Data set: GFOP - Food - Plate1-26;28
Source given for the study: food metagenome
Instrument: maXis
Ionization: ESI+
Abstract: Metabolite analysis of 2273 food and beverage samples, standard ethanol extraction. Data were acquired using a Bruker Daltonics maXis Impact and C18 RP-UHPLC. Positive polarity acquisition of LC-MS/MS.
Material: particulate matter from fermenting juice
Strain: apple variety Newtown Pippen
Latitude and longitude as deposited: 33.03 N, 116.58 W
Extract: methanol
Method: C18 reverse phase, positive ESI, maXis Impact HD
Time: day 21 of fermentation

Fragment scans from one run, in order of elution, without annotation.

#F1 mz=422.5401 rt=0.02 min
strong (>30%): 131.0005 149.0108 167.0228
medium (5-30%): 112.9892 377.0161 393.9663

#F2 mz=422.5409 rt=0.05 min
strong (>30%): 131.0026 149.0125 167.0251
medium (5-30%): 132.0059 265.0618

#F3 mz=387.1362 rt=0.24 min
strong (>30%): 205.0687 387.1366
medium (5-30%): 122.9237 157.0356 175.0452 202.0609 223.0680 241.0784 265.0769 279.0939

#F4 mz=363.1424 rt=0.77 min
strong (>30%): 278.1135 304.0942
medium (5-30%): 86.0348 150.0545 176.0692 232.1103 260.1040 261.1081 279.1162 305.0968

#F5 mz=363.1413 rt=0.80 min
strong (>30%): 278.1135 304.0939
medium (5-30%): 86.0329 149.0144 205.0982 232.1055 260.1035 261.1039 304.0519 305.0983

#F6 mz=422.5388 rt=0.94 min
strong (>30%): 131.0012 149.0125 167.0230 243.0465
medium (5-30%): 98.9758 188.0679 191.0353 205.0693 321.1078

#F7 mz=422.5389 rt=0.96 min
strong (>30%): 131.0018 149.0122 167.0229
medium (5-30%): 112.9897 136.0755 163.0375 205.0674 239.0467 243.0508 305.9678

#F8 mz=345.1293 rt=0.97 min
strong (>30%): 284.1147 302.1281 327.1216 345.1312
medium (5-30%): 132.0439 151.0598 194.0670 242.0891 259.1192 285.1137

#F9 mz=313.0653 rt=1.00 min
strong (>30%): 131.0012 149.0120 167.0239
medium (5-30%): 136.0756 168.0250 177.0079 193.0395 211.0293 221.0371 239.0443

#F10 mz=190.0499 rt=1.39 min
strong (>30%): 162.0556
medium (5-30%): 89.0376 116.0483 144.0450 163.0597

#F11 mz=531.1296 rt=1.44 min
strong (>30%): 145.0603 195.0128 264.0342
medium (5-30%): 130.0505 146.0650 179.0162 236.0381 265.0366 297.0593 383.0194

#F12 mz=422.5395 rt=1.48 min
strong (>30%): 131.0010 149.0117 167.0228
medium (5-30%): 116.9881 185.0421 207.1103 393.9680

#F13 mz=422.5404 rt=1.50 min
strong (>30%): 131.0006 149.0133 167.0209
medium (5-30%): 151.0071 329.9561 331.9521 351.9630 393.9779 413.9811 415.9737

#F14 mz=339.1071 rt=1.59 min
strong (>30%): 147.0441
medium (5-30%): 119.0489 148.0466

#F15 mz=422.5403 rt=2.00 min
strong (>30%): 131.0012 149.0125 167.0220 249.0703
medium (5-30%): 98.9734 127.0840 191.0281 303.0948

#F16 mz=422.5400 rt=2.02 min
strong (>30%): 131.0027 149.0112 167.0217 227.0777 249.0718
medium (5-30%): 98.9757 112.9914 151.0380 185.0373 393.9724

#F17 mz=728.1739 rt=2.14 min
strong (>30%): 163.0391 377.0851
medium (5-30%): 164.0430 355.1027 374.0777 375.1279 378.0889 585.1127

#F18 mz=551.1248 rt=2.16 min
strong (>30%): 163.0394
medium (5-30%): 135.0444 164.0425 273.0295 411.0620 429.0714
weak (<5%): 145.0289

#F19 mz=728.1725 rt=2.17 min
strong (>30%): 163.0392 377.0852
medium (5-30%): 164.0428 355.1035 374.0777 375.1259 378.0893 585.1135

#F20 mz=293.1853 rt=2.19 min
strong (>30%): 84.0787 129.1013 150.0767
medium (5-30%): 70.0634 138.1273 145.0269 163.0403 183.1481 197.1659
weak (<5%): 148.0643

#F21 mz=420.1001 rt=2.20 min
strong (>30%): 163.0392
medium (5-30%): 135.0434 145.0281 164.0420 249.0287 273.0277 411.0614
weak (<5%): 231.0183 255.0172

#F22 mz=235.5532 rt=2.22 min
strong (>30%): 135.0436 163.0391
medium (5-30%): 89.0367 117.0340 136.0623 145.0289 161.0137 164.0418 185.0121 231.0183

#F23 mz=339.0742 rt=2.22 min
strong (>30%): 163.0388
medium (5-30%): 135.0430 145.0280 161.0123 164.0433 219.0163 237.0295 249.0315 255.0173 273.0291

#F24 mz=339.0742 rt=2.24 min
strong (>30%): 163.0397 273.0287
medium (5-30%): 135.0442 145.0285 149.0127 161.0109 185.0142 203.0213 219.0182 237.0287

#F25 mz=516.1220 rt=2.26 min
strong (>30%): 163.0391
medium (5-30%): 135.0450 145.0286 164.0421 231.0190 273.0281 411.0631 429.0691
weak (<5%): 255.0199 393.0502

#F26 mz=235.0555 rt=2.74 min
strong (>30%): 119.0491 147.0438
medium (5-30%): 91.0527 98.9751 116.9856 131.0002 148.0466 149.0127 161.0136 167.0228

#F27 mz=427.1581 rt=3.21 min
strong (>30%): 427.1564
medium (5-30%): 169.1304 185.0437 199.1437 202.1034 203.0549 229.1575 265.1077 273.0984 412.1449

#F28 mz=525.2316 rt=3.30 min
strong (>30%): 525.2304
medium (5-30%): 335.0979
weak (<5%): 86.0937 147.0430 191.1442 202.1091 265.1080 303.0466 333.0797 336.1024

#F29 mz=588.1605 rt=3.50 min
strong (>30%): 200.1400 245.0941 256.1447 262.1202 284.1391 317.0852 359.1702
medium (5-30%): 107.0470 275.0897 304.0728

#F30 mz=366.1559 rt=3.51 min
strong (>30%): 147.0440
medium (5-30%): 119.0477 148.0475 202.1087

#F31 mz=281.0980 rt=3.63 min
strong (>30%): 107.0477 243.0172
medium (5-30%): 98.9751 145.0500 175.0309 201.0079 206.9967 219.0176 225.0080 261.0266

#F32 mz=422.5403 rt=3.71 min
strong (>30%): 131.0012 149.0112 167.0226
medium (5-30%): 297.4883 308.4827

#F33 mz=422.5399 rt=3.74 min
strong (>30%): 131.0009 149.0137 167.0232 275.0824
medium (5-30%): 82.9793 202.1077 223.0936 231.0899 393.9708

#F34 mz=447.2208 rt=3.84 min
strong (>30%): 447.2211
medium (5-30%): 143.0686 157.0885 159.1175 167.0240 251.1663 315.1794

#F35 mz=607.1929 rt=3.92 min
strong (>30%): 165.0546 317.1028
medium (5-30%): 123.0427 147.0442 153.0533 166.0556 170.0964 273.1238 303.0883 318.1054

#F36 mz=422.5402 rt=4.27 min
strong (>30%): 131.0023 149.0128 167.0245 276.1117
medium (5-30%): 98.9749 133.0629 232.1271 250.1305 332.1410 413.9740

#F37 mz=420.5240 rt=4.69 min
strong (>30%): 131.0010 149.0121 167.0229
medium (5-30%): 98.9733 112.9872 119.0469 145.0463 166.9976 239.0455 415.9794

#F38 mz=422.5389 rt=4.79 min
strong (>30%): 131.0004 149.0127 167.0236
medium (5-30%): 98.9753 143.0959 169.0175 185.0327 223.0485 393.9800

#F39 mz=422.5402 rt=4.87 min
strong (>30%): 131.0009 149.0120 167.0234
medium (5-30%): 98.9750 119.0003 144.0822 223.0509 239.0414 373.9720 393.9767

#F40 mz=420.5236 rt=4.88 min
strong (>30%): 131.0012 149.0123 167.0226
medium (5-30%): 112.9900 185.0346 202.1061 260.9915 289.9478 415.9713

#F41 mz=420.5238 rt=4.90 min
strong (>30%): 131.0008 149.0117 167.0220
medium (5-30%): 98.9750 112.9888 116.9873 123.1204 239.0432 241.0023 415.9774

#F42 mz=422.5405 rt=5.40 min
strong (>30%): 131.0004 149.0122 167.0228
medium (5-30%): 98.9741 100.9868 112.9890 223.0496 239.0470 393.9707 413.9792

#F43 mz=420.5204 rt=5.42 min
strong (>30%): 131.0007 149.0126 167.0228
medium (5-30%): 98.9721 112.9909 223.0495 257.0549 373.9662 393.9530 415.9784

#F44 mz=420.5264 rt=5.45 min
strong (>30%): 98.9748 131.0016 149.0133 167.0224
medium (5-30%): 112.9888 134.9978 189.0122 219.0148 393.9664 413.9747

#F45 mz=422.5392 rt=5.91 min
strong (>30%): 131.0011 149.0109 167.0224
medium (5-30%): 120.9744 193.0159 219.0175 223.0481 415.9756

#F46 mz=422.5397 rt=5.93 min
strong (>30%): 131.0010 149.0126 167.0233
medium (5-30%): 229.0001 241.0578 393.9730 413.9810 415.9695

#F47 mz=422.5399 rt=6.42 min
strong (>30%): 131.0009 149.0121 167.0240
medium (5-30%): 223.0508 393.9668

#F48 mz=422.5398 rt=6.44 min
strong (>30%): 131.0007 149.0119 167.0236
medium (5-30%): 98.9742 119.0001 153.0073 189.0082 221.0352

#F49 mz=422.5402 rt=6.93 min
strong (>30%): 131.0005 149.0117 167.0235
medium (5-30%): 98.9746 100.9909 223.0504 241.0566 242.9933

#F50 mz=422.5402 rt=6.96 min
strong (>30%): 131.0019 149.0136 167.0238 223.0494
medium (5-30%): 241.0555 261.0322 393.9726

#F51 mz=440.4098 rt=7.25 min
strong (>30%): 283.2657 340.3208 341.3253 440.4133
medium (5-30%): 85.0645 102.0904 284.2689 300.2913 342.3246 426.3229

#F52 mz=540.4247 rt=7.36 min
strong (>30%): 283.2636 340.3224 540.4261
medium (5-30%): 102.0909 123.1169 284.2668 341.3258

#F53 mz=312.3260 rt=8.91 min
strong (>30%): 312.3280
medium (5-30%): 88.0741
weak (<5%): 310.3155

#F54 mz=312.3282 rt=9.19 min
strong (>30%): 312.3265
weak (<5%): 88.0747 200.1948

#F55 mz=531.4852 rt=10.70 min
strong (>30%): 531.4858
medium (5-30%): 179.0276 334.8090 336.8083 354.8142 424.8044 426.7936
weak (<5%): 132.9857 203.0528 489.8003

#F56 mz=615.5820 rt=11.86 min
strong (>30%): 615.5804
medium (5-30%): 135.0019 158.9625 184.9791
weak (<5%): 179.0281 296.9892

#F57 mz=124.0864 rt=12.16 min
strong (>30%): 83.0588 124.0864
medium (5-30%): 107.0602 122.0931

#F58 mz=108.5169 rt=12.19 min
strong (>30%): 57.9352 90.9469 97.0085 99.9466 101.9476 102.9556 106.0142
medium (5-30%): 72.9337 74.9362 87.0017

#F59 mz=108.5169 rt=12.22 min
strong (>30%): 57.9272 72.9355 90.9466 97.0087 99.9465 101.9449 102.9557 106.0135
medium (5-30%): 87.0021 92.9489

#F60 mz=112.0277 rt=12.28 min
strong (>30%): 72.9351 87.0021 90.9464 97.0104 98.0066 99.9468 100.9431 101.9479 108.9578
medium (5-30%): 57.9335

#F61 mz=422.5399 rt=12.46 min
strong (>30%): 131.0017 149.0131 167.0228
medium (5-30%): 98.9736 112.9905 164.9883 247.9023 351.9617 413.9828 415.9756
